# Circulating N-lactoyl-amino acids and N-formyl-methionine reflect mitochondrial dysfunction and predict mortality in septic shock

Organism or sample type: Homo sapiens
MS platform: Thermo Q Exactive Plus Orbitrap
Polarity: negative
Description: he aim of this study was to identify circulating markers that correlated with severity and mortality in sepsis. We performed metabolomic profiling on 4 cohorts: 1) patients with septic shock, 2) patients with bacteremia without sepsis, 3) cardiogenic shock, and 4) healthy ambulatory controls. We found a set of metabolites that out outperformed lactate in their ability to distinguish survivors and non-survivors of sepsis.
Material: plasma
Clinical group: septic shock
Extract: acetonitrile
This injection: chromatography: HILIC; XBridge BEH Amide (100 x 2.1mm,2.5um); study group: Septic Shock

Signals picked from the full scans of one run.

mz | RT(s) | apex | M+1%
313.115 | 306 | 1.8e5 | -
307.084 | 306 | 1.6e5 | -
286.086 | 306 | 1.5e5 | -
235.020 | 306 | 1.5e5 | -
113.019 | 306 | 1.4e5 | -
71.034 | 306 | 1.3e5 | -
182.064 | 306 | 1.3e5 | -
119.078 | 306 | 1.0e5 | -
383.065 | 306 | 9.6e4 | -
230.078 | 306 | 8.3e4 | -
253.056 | 307 | 8.2e5 | -
222.047 | 307 | 7.5e5 | -
248.072 | 307 | 7.4e5 | -
312.094 | 307 | 4.4e5 | -
127.001 | 307 | 4.3e5 | -
89.021 | 307 | 4.2e5 | -
216.099 | 307 | 4.0e5 | -
162.023 | 307 | 3.9e5 | -
89.027 | 307 | 3.6e5 | -
94.039 | 307 | 2.7e5 | -
145.062 | 307 | 2.5e5 | -
318.114 | 307 | 1.8e5 | -
119.039 | 307 | 1.7e5 | -
127.051 | 307 | 1.5e5 | -
268.067 | 307 | 1.4e5 | -
217.019 | 307 | 1.3e5 | -
243.055 | 307 | 1.2e5 | -
328.107 | 307 | 9.1e4 | -
166.993 | 307 | 8.4e4 | -
317.092 | 308 | 4.9e5 | -
185.084 | 308 | 4.5e5 | -
311.110 | 308 | 4.5e5 | -
179.094 | 308 | 4.3e5 | -
261.059 | 308 | 4.1e5 | -
547.169 | 308 | 3.2e5 | 33
407.096 | 308 | 3.2e5 | -
112.986 | 308 | 2.5e5 | -
267.079 | 308 | 2.5e5 | -
118.037 | 308 | 2.1e5 | -
128.005 | 308 | 1.9e5 | -
327.100 | 308 | 1.6e5 | -
552.192 | 308 | 1.6e5 | -
343.124 | 308 | 1.5e5 | -
158.046 | 308 | 1.5e5 | -
349.145 | 308 | 1.2e5 | -
113.030 | 308 | 1.2e5 | -
209.067 | 308 | 1.1e5 | -
184.068 | 308 | 9.4e4 | -
153.017 | 309 | 8.4e5 | -
95.062 | 309 | 6.3e5 | -
325.135 | 309 | 5.9e5 | -
135.024 | 309 | 5.4e5 | -
159.077 | 309 | 4.5e5 | -
202.120 | 309 | 3.8e5 | -
171.066 | 309 | 3.6e5 | -
120.057 | 309 | 3.4e5 | -
356.098 | 309 | 2.4e5 | -
133.039 | 309 | 1.1e5 | -
226.083 | 309 | 1.1e5 | -
389.085 | 309 | 1.1e5 | -
313.105 | 309 | 9.7e4 | -
115.040 | 310 | 8.6e5 | -
368.049 | 310 | 8.0e5 | -
104.035 | 310 | 8.0e5 | -
244.094 | 310 | 7.9e5 | -
148.052 | 310 | 7.6e5 | -
122.045 | 310 | 7.6e5 | -
364.136 | 310 | 6.7e5 | -
225.061 | 310 | 6.5e5 | -
76.040 | 310 | 6.4e5 | -
112.017 | 310 | 6.3e5 | -
99.045 | 310 | 5.6e5 | -
107.035 | 310 | 5.5e5 | -
132.038 | 310 | 5.5e5 | -
102.046 | 310 | 4.1e5 | -
231.082 | 310 | 3.8e5 | -
77.016 | 310 | 3.7e5 | -
81.035 | 310 | 3.5e5 | -
92.038 | 310 | 3.3e5 | -
117.033 | 310 | 3.2e5 | -
227.079 | 310 | 2.8e5 | -
110.045 | 310 | 2.8e5 | -
104.062 | 310 | 2.6e5 | -
152.056 | 310 | 2.4e5 | -
71.016 | 310 | 2.3e5 | -
153.059 | 310 | 2.3e5 | -
76.028 | 310 | 2.2e5 | -
92.005 | 310 | 2.2e5 | -
86.052 | 310 | 2.2e5 | -
183.061 | 310 | 2.1e5 | -
88.040 | 310 | 2.0e5 | -
70.994 | 310 | 1.9e5 | -
425.141 | 310 | 1.8e5 | -
186.077 | 310 | 1.8e5 | -
205.052 | 310 | 1.7e5 | -
107.042 | 310 | 1.6e5 | -
92.064 | 310 | 1.4e5 | -
243.135 | 310 | 1.3e5 | -
303.112 | 310 | 1.3e5 | -
110.025 | 310 | 1.2e5 | -
237.072 | 310 | 1.2e5 | -
178.048 | 310 | 1.1e5 | -
175.025 | 310 | 1.1e5 | -
210.071 | 310 | 1.0e5 | -
157.037 | 310 | 1.0e5 | -
117.019 | 312 | 8.3e5 | -
321.113 | 312 | 6.3e5 | -
553.189 | 312 | 4.5e5 | -
259.076 | 312 | 4.4e5 | -
156.027 | 312 | 3.8e5 | -
370.156 | 312 | 3.3e5 | -
271.067 | 312 | 2.9e5 | -
369.110 | 312 | 2.8e5 | -
282.084 | 312 | 2.6e5 | -
201.038 | 312 | 2.6e5 | -
101.021 | 312 | 2.5e5 | -
169.070 | 312 | 2.3e5 | -
204.051 | 312 | 2.2e5 | -
277.087 | 312 | 1.9e5 | -
133.014 | 312 | 1.9e5 | -
91.059 | 312 | 1.5e5 | -
111.009 | 312 | 1.5e5 | -
252.074 | 312 | 1.5e5 | -
114.935 | 312 | 1.3e5 | -
151.059 | 312 | 1.2e5 | -
171.027 | 312 | 1.2e5 | -
243.049 | 312 | 1.1e5 | -
92.975 | 312 | 1.0e5 | -
381.101 | 312 | 1.0e5 | -
313.068 | 313 | 7.4e5 | -
215.067 | 313 | 4.9e5 | -
282.119 | 313 | 4.4e5 | -
378.151 | 313 | 4.2e5 | -
559.209 | 313 | 3.0e5 | -
215.046 | 313 | 2.4e5 | -
162.041 | 313 | 2.1e5 | -
91.004 | 313 | 2.1e5 | -
112.999 | 313 | 9.1e4 | -
278.973 | 314 | 6.8e5 | -
173.093 | 314 | 1.8e5 | -
135.042 | 314 | 8.2e4 | -
90.010 | 314 | 7.3e4 | -
271.006 | 315 | 5.9e5 | -
342.119 | 315 | 4.3e5 | -
617.303 | 315 | 2.1e5 | -
348.140 | 315 | 2.0e5 | -
171.041 | 315 | 1.9e5 | -
116.972 | 315 | 1.4e5 | -
98.949 | 315 | 9.5e4 | -
143.071 | 315 | 7.5e4 | -
195.051 | 315 | 6.9e4 | -
236.971 | 315 | 6.1e4 | -
199.170 | 315 | 5.5e4 | -
284.145 | 316 | 6.8e5 | -
353.105 | 316 | 5.0e5 | -
145.014 | 316 | 5.0e5 | -
211.028 | 316 | 3.1e5 | -
245.043 | 316 | 2.8e5 | -
158.082 | 316 | 2.8e5 | -
189.041 | 316 | 1.3e5 | -
379.069 | 316 | 1.1e5 | -
217.048 | 316 | 7.9e4 | -
156.012 | 316 | 6.8e4 | -
96.021 | 318 | 8.2e5 | -
737.052 | 318 | 7.4e5 | -
199.969 | 318 | 7.2e5 | -
183.029 | 318 | 5.5e5 | -
200.986 | 318 | 4.9e5 | -
278.981 | 318 | 4.1e5 | -
372.042 | 318 | 2.9e5 | -
117.929 | 318 | 2.5e5 | -
187.098 | 318 | 2.2e5 | -
199.007 | 318 | 1.4e5 | -
87.020 | 318 | 1.3e5 | -
225.088 | 318 | 1.1e5 | -
125.900 | 318 | 9.0e4 | -
143.108 | 318 | 8.3e4 | -
314.093 | 318 | 7.0e4 | -
129.092 | 318 | 6.1e4 | -
135.048 | 318 | 6.1e4 | -
138.020 | 318 | 5.9e4 | -
127.897 | 318 | 4.5e4 | -
144.030 | 319 | 8.8e5 | -
322.083 | 319 | 6.6e5 | -
189.003 | 319 | 5.1e5 | -
293.114 | 319 | 2.0e5 | -
102.064 | 319 | 9.6e4 | -
146.025 | 319 | 8.3e4 | -
112.040 | 319 | 7.3e4 | -
123.008 | 319 | 5.9e4 | -
156.001 | 319 | 5.1e4 | -
128.072 | 319 | 3.4e4 | -
147.030 | 320 | 5.1e5 | -
328.103 | 320 | 3.6e5 | -
135.082 | 320 | 1.7e5 | -
157.123 | 320 | 1.1e5 | -
368.108 | 321 | 5.4e5 | -
365.139 | 321 | 4.9e5 | -
359.120 | 321 | 4.6e5 | -
160.061 | 321 | 3.6e5 | -
